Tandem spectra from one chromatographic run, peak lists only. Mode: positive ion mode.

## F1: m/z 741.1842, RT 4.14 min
147.0211  100 | 287.0430  35 | 441.3676  12 | 148.0251  9 | 423.3565  8 | 389.1852  6 | 288.0468  6 | 119.0225  5 | 459.3770  4 | 442.3702  4 | 203.1628  4 | 207.1577  3 | 165.0342  3 | 375.2074  3

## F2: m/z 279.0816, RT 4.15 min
201.0282  100 | 219.0400  74 | 279.0803  74 | 173.0314  14 | 202.0313  10 | 220.0434  7 | 109.0391  5 | 135.0940  5 | 133.0769  5 | 105.0430  4 | 129.0448  4 | 147.0947  4 | 174.0358  3 | 84.9968  3

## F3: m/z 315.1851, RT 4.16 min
147.0576  100 | 163.0897  12 | 149.0733  11 | 148.0615  8 | 133.0770  7 | 119.0598  6 | 187.0562  6 | 161.0747  6 | 107.0577  5 | 119.0230  5 | 187.0925  5 | 145.0776  5 | 109.0729  5 | 171.0593  5

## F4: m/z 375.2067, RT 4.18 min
373.1911  100 | 375.2020  28 | 255.1970  18 | 107.0579  16 | 121.0745  16 | 133.0767  12 | 173.1123  11 | 159.0954  11 | 301.2049  11 | 109.0751  11 | 147.0944  11 | 161.1116  11 | 199.1292  10 | 145.0784  10

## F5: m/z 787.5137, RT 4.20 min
348.2446  100 | 349.2480  25 | 376.2406  21 | 266.1619  16 | 214.1269  14 | 394.2517  11 | 301.2052  11 | 273.2087  9 | 121.0754  8 | 200.1101  7 | 377.2442  5 | 149.1102  5 | 350.2546  5 | 254.1610  4

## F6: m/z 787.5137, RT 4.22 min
348.2448  100 | 349.2481  25 | 376.2409  21 | 266.1617  16 | 214.1271  14 | 301.2054  12 | 394.2519  11 | 273.2086  9 | 121.0753  8 | 200.1102  7 | 377.2443  5 | 149.1096  5 | 350.2548  4 | 252.1457  4

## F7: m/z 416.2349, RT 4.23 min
416.2335  100 | 371.1324  72 | 372.1349  18 | 385.1462  11 | 386.1537  8 | 406.2216  5 | 388.2071  5 | 145.0779  5 | 389.2106  5 | 387.1613  4 | 121.0767  4 | 119.0592  4 | 159.0970  4 | 93.0414  4

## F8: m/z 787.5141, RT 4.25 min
177.0346  100 | 301.0596  39 | 147.0211  15 | 145.0055  11 | 348.2444  11 | 178.0381  10 | 302.0634  8 | 148.0253  3 | 376.2397  3 | 149.0354  2 | 266.1608  2 | 349.2460  2 | 485.1407  2 | 394.2515  2

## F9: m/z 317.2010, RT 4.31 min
149.0737  100 | 317.2003  81 | 271.1920  46 | 147.0934  41 | 253.1815  37 | 175.0908  31 | 123.0909  30 | 159.0957  29 | 197.1148  28 | 121.0751  28 | 145.0782  28 | 133.0760  27 | 255.1971  27 | 199.1293  26

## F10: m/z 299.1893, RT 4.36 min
145.0781  100 | 299.1895  44 | 146.0816  10 | 131.0610  9 | 197.1144  9 | 284.1654  8 | 169.0804  7 | 147.0937  5 | 171.0962  4 | 253.1814  4 | 159.0949  3 | 130.0529  3 | 185.1131  3 | 211.1311  3

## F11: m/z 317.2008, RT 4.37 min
149.0732  100 | 253.1807  92 | 238.1564  84 | 171.0961  33 | 131.0611  32 | 189.1087  31 | 271.1917  24 | 197.1140  23 | 121.0755  23 | 223.1318  23 | 145.0777  21 | 143.0620  21 | 109.0738  21 | 239.1610  18

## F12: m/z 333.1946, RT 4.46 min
201.1459  100 | 333.1937  76 | 207.0813  68 | 145.0774  57 | 119.0594  50 | 121.0754  42 | 157.0797  38 | 147.0926  37 | 109.0735  36 | 173.1120  36 | 159.0945  36 | 105.0426  34 | 271.1928  33 | 133.0768  32

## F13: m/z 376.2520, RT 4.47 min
376.2522  100 | 302.1761  34 | 292.1900  28 | 209.1122  19 | 293.1761  14 | 275.1635  10 | 218.1122  9 | 303.1795  6 | 208.1272  5 | 126.0297  3 | 219.0978  3 | 125.0445  3 | 159.0940  2 | 274.1784  2

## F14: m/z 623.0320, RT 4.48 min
623.0322  100 | 540.0045  80 | 477.9856  34 | 558.0153  28 | 475.9903  18 | 393.9647  16 | 455.9827  16 | 413.9703  12 | 415.9667  10 | 331.9431  9 | 541.0084  9 | 351.9520  8 | 289.9333  6 | 457.9804  5

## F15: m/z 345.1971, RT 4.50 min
203.0887  100 | 171.0597  30 | 229.1061  15 | 204.0925  13 | 215.0907  11 | 227.1272  10 | 285.1732  8 | 345.1922  8 | 267.1611  7 | 188.0640  6 | 161.0743  5 | 157.0796  5 | 172.0621  5 | 157.0424  4

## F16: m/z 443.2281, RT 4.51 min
443.2282  100 | 399.1646  12 | 400.1685  3 | 413.1809  1

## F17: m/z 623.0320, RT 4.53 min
623.0314  100 | 540.0030  83 | 477.9847  31 | 558.0138  26 | 475.9898  18 | 393.9629  18 | 455.9840  15 | 541.0062  12 | 415.9661  11 | 413.9703  10 | 331.9439  8 | 351.9519  6 | 457.9767  5 | 289.9322  4

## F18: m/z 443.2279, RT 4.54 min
443.2281  100 | 399.1635  12 | 400.1670  3 | 413.1802  1 | 401.1716  1

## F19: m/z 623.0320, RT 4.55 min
623.0317  100 | 540.0035  92 | 477.9855  34 | 558.0145  33 | 475.9893  22 | 393.9642  21 | 455.9838  17 | 413.9704  13 | 415.9665  12 | 331.9438  11 | 541.0090  9 | 351.9506  7 | 289.9323  7 | 457.9820  6

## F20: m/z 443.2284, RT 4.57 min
443.2281  100 | 399.1639  11 | 400.1670  3 | 119.0592  2 | 173.1117  2 | 133.0773  2 | 95.0565  2 | 147.0939  2 | 135.0938  1 | 203.1620  1 | 109.0732  1 | 146.0394  1 | 107.0576  1 | 161.1124  1

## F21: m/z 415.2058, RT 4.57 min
119.0594  100 | 135.0562  19 | 120.0630  13 | 107.0577  12 | 91.0253  7 | 413.2219  4 | 121.0744  3 | 133.0398  3 | 105.0429  2 | 117.0449  2 | 413.2612  2 | 109.0730  2

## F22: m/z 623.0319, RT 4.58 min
623.0320  100 | 540.0044  85 | 477.9862  31 | 558.0158  29 | 393.9640  18 | 455.9838  18 | 475.9897  18 | 413.9709  11 | 415.9661  11 | 541.0085  9 | 331.9435  8 | 351.9516  6 | 289.9323  5 | 457.9806  4

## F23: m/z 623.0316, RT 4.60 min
623.0317  100 | 540.0046  90 | 477.9858  29 | 558.0159  27 | 475.9888  18 | 393.9638  18 | 455.9827  16 | 541.0068  11 | 413.9702  11 | 331.9454  10 | 415.9668  10 | 351.9521  7 | 289.9304  5 | 457.9821  5

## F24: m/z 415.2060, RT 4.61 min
119.0593  100 | 135.0572  18 | 107.0582  12 | 120.0626  11 | 357.1946  8 | 413.2219  7 | 91.0250  7 | 147.0946  7 | 133.0392  5 | 133.0761  4 | 79.0212  4 | 105.0419  4 | 109.0731  4 | 181.0831  4

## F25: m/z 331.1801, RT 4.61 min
133.0765  100 | 173.1119  88 | 287.1874  75 | 147.0945  73 | 147.0582  69 | 121.0759  69 | 197.1150  64 | 213.1470  64 | 169.0801  61 | 171.0958  58 | 155.0626  56 | 107.0580  56 | 135.0558  56 | 105.0416  54

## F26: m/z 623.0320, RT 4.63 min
623.0314  100 | 540.0041  90 | 477.9856  32 | 558.0145  29 | 475.9901  20 | 393.9641  19 | 455.9832  15 | 413.9718  11 | 415.9657  11 | 541.0062  10 | 331.9427  10 | 351.9522  6 | 289.9315  6 | 457.9792  5

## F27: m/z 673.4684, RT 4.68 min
291.2202  100 | 301.2050  84 | 337.2282  50 | 319.2166  46 | 273.2087  28 | 292.2234  21 | 302.2087  20 | 320.2197  12 | 338.2309  12 | 135.0927  9 | 149.1101  9 | 209.1366  8 | 255.1973  8 | 283.1934  7

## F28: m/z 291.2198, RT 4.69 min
149.1096  100 | 135.0924  75 | 121.0754  71 | 107.0580  65 | 93.0409  58 | 109.0737  42 | 95.0564  40 | 105.0414  32 | 119.0584  31 | 147.0941  31 | 161.1112  29 | 133.0770  19 | 175.1284  18 | 81.0385  18

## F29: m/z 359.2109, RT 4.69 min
329.0561  100 | 330.0588  20 | 344.0794  18 | 301.0584  14 | 359.2110  14 | 349.1957  12 | 357.1976  10 | 326.0695  8 | 350.1988  7 | 121.0030  6 | 315.0782  6 | 331.1870  5 | 284.0552  4 | 331.0617  4

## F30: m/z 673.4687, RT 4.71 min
291.2200  100 | 301.2054  85 | 319.2166  46 | 337.2275  45 | 273.2089  29 | 292.2231  26 | 302.2080  17 | 149.1093  14 | 338.2296  11 | 320.2213  10 | 318.2907  9 | 209.1371  9 | 255.1962  9 | 283.1923  9

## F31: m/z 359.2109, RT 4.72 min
329.0557  100 | 330.0587  24 | 344.0804  17 | 301.0597  14 | 357.1948  13 | 315.0762  6 | 326.0677  6 | 331.0616  5 | 195.0108  4 | 95.0555  3 | 283.0515  3 | 302.0608  3 | 121.0019  3 | 343.0733  3

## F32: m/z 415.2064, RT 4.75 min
119.0598  100 | 107.0575  15 | 135.0562  14 | 413.2236  12 | 120.0637  11 | 91.0238  8 | 133.0415  6 | 105.0419  5 | 147.0936  4 | 121.0764  4 | 123.0552  4 | 159.0957  3 | 133.0768  3 | 108.0560  3

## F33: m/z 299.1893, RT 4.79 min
155.0635  100 | 253.1810  94 | 211.1311  59 | 197.1145  46 | 133.0770  42 | 159.0955  37 | 169.0803  31 | 183.0975  23 | 173.1121  22 | 171.0965  19 | 117.0437  18 | 131.0611  18 | 143.0621  17 | 254.1846  15

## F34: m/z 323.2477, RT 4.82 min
149.1099  100 | 135.0926  74 | 277.2398  61 | 121.0753  38 | 163.1268  33 | 95.0564  33 | 109.0740  32 | 107.0580  26 | 177.1437  23 | 123.0911  17 | 93.0404  16 | 81.0388  16 | 147.0942  14 | 287.2246  13

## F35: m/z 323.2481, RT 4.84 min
149.1098  100 | 135.0927  75 | 277.2402  49 | 95.0564  42 | 121.0752  42 | 109.0739  35 | 163.1268  35 | 107.0578  31 | 93.0404  24 | 81.0384  23 | 177.1440  22 | 147.0941  15 | 123.0915  15 | 133.0771  12

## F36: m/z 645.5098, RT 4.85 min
277.2402  100 | 305.2368  44 | 323.2473  42 | 149.1100  24 | 278.2433  21 | 135.0927  18 | 287.2249  17 | 259.2289  16 | 181.1027  14 | 324.2512  11 | 306.2402  10 | 143.1200  8 | 163.1270  7 | 125.1076  7

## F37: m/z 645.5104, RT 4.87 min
277.2402  100 | 323.2485  46 | 305.2365  41 | 278.2439  22 | 315.1856  21 | 149.1098  21 | 135.0928  19 | 259.2283  19 | 287.2251  15 | 181.1024  15 | 324.2516  11 | 306.2399  10 | 163.1267  9 | 333.1935  7

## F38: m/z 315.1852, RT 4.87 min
187.0928  100 | 199.0938  15 | 213.1105  15 | 171.0599  13 | 315.1856  12 | 188.0963  10 | 147.0576  8 | 227.1272  8 | 145.0415  8 | 157.0430  6 | 131.0608  6 | 209.1157  6 | 269.1771  5 | 173.0758  4

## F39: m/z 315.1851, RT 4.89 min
187.0927  100 | 213.1107  16 | 199.0938  15 | 171.0600  15 | 188.0965  11 | 315.1847  10 | 147.0575  9 | 145.0415  8 | 227.1271  8 | 157.0431  7 | 131.0607  6 | 209.1155  6 | 269.1761  4 | 173.0757  4

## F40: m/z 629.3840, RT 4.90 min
315.1851  100 | 187.0923  26 | 316.1887  22 | 269.1789  4 | 317.1942  4 | 188.0967  4

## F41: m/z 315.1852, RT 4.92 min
187.0927  100 | 199.0936  16 | 213.1106  16 | 171.0601  16 | 188.0962  12 | 315.1851  11 | 147.0576  10 | 145.0416  8 | 157.0430  8 | 227.1269  7 | 209.1152  6 | 131.0607  6 | 173.0758  4 | 269.1766  4

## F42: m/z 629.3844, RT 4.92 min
315.1853  100 | 187.0932  29 | 316.1889  22 | 269.1768  5 | 317.1953  4 | 188.0950  4

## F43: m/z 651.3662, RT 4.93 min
337.1686  100 | 338.1721  23 | 339.1812  11 | 335.2094  7 | 337.2247  6 | 315.1849  5 | 333.1954  5 | 334.1983  5 | 317.1997  4 | 649.3736  3 | 340.1842  2 | 649.3406  2 | 316.1835  2 | 301.1999  2

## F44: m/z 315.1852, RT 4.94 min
187.0930  100 | 147.0576  19 | 171.0599  19 | 199.0940  18 | 213.1102  17 | 271.1931  17 | 282.0779  15 | 188.0961  12 | 109.0742  12 | 145.0420  10 | 315.1856  10 | 157.0429  9 | 131.0606  9 | 149.0735  9

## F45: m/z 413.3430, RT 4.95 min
85.0093  100 | 133.0408  32 | 149.1087  12 | 157.0790  11 | 145.0809  10 | 105.0417  9 | 95.0563  7 | 173.0773  7 | 133.0767  7 | 135.0546  7 | 147.0945  7 | 99.0161  6 | 107.0580  6 | 135.0936  6

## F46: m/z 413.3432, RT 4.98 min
85.0086  100 | 371.2117  27 | 119.0593  17 | 133.0403  14 | 107.0582  14 | 88.0201  13 | 159.0961  11 | 83.0552  9 | 131.0316  9 | 95.0557  9 | 268.2816  8 | 145.0771  8 | 99.0533  7 | 135.0938  7

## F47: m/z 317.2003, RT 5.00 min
149.0734  100 | 317.2001  25 | 109.0742  24 | 271.1920  24 | 187.0934  18 | 133.0770  17 | 147.0574  16 | 189.1086  12 | 173.0763  11 | 171.0603  11 | 121.0748  10 | 229.1425  9 | 105.0417  9 | 199.0932  9

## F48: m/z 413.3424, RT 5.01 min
85.0089  100 | 371.2134  34 | 119.0599  23 | 149.1102  19 | 133.0770  18 | 173.1111  10 | 109.0727  10 | 88.0203  10 | 161.1114  10 | 147.0933  10 | 145.0792  9 | 215.1285  9 | 81.0380  9 | 121.0737  9

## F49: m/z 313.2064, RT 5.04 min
145.0778  100 | 313.2067  26 | 149.0738  12 | 238.1571  12 | 197.1148  10 | 146.0815  8 | 187.0934  8 | 133.0766  8 | 147.0937  8 | 253.1820  8 | 147.0570  8 | 269.1768  7 | 131.0605  6 | 171.0964  6

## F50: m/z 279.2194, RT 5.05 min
81.0385  100 | 95.0563  93 | 93.0410  41 | 67.0200  31 | 109.0743  21 | 121.0762  19 | 131.0609  19 | 79.0231  18 | 105.0427  17 | 107.0570  16 | 173.1116  13 | 133.0773  12 | 224.1126  12 | 135.0924  11

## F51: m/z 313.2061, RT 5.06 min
145.0776  100 | 313.2058  22 | 253.1820  11 | 265.1448  9 | 131.0609  9 | 223.0946  9 | 146.0815  9 | 238.1569  8 | 197.1151  8 | 147.0942  7 | 171.0962  6 | 169.0803  6 | 147.0574  6 | 95.0567  6

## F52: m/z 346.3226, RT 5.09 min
147.0208  100 | 310.2997  36 | 119.0237  23 | 328.3101  14 | 298.2990  13 | 329.3145  9 | 280.2871  8 | 282.2656  8 | 292.2900  8 | 311.3021  7 | 346.3253  6 | 264.2530  6 | 95.0580  5 | 282.3011  5

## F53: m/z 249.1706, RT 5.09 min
193.1031  100 | 249.1707  37 | 137.0358  32 | 194.1056  12 | 124.0615  10 | 133.0412  10 | 148.0670  6 | 175.0914  5 | 117.0432  5 | 131.0599  4 | 93.0400  4 | 130.0532  4 | 119.0592  4 | 107.0581  3

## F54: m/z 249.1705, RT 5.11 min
193.1036  100 | 137.0353  30 | 249.1710  29 | 124.0612  16 | 194.1067  9 | 175.0910  7 | 93.0415  3 | 138.0412  3 | 177.0691  3 | 91.0238  2

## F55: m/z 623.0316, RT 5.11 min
623.0318  100 | 540.0042  90 | 477.9860  34 | 558.0143  28 | 393.9638  19 | 475.9911  18 | 455.9836  15 | 413.9721  12 | 415.9672  10 | 331.9452  10 | 541.0050  10 | 457.9800  7 | 351.9520  6 | 289.9330  5

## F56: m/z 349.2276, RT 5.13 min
147.0209  100 | 119.0225  22 | 349.2270  10 | 148.0238  8 | 121.0747  7 | 173.1104  6 | 311.3022  6 | 91.0245  6 | 107.0580  5 | 310.3017  5 | 145.0768  4 | 197.1129  4 | 95.0552  4 | 135.0925  4

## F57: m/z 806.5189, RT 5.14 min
806.5184  100 | 778.5228  1 | 471.3408  1 | 335.2118  1

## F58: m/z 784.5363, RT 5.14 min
784.5367  100 | 298.2016  98 | 671.4515  91 | 558.3638  83 | 227.1595  82 | 374.2364  71 | 445.2766  66 | 332.1868  62 | 261.1462  61 | 411.2900  51 | 756.5418  49 | 513.3405  48 | 340.2517  43 | 626.4274  38

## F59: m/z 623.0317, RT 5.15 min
623.0319  100 | 540.0042  80 | 477.9854  28 | 558.0149  26 | 393.9647  17 | 475.9908  17 | 455.9832  14 | 413.9706  10 | 415.9659  9 | 331.9444  8 | 541.0065  7 | 351.9517  6 | 457.9792  5 | 289.9316  4

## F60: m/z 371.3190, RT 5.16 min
310.3004  100 | 268.2870  75 | 292.2883  51 | 89.0051  34 | 296.2833  26 | 311.3023  22 | 97.0354  22 | 107.0581  19 | 293.2748  18 | 97.0719  17 | 371.3207  16 | 93.0409  16 | 149.1090  16 | 135.0926  15

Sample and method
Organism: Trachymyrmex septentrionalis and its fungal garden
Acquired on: impact HD
Study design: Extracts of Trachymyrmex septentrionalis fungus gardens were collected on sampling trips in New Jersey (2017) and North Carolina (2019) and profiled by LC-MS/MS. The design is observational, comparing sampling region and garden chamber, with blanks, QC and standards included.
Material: fungus garden
Extract: dichloromethane:methanol 2:1
Latitude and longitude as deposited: 34.93 N, 79.36 W
Project: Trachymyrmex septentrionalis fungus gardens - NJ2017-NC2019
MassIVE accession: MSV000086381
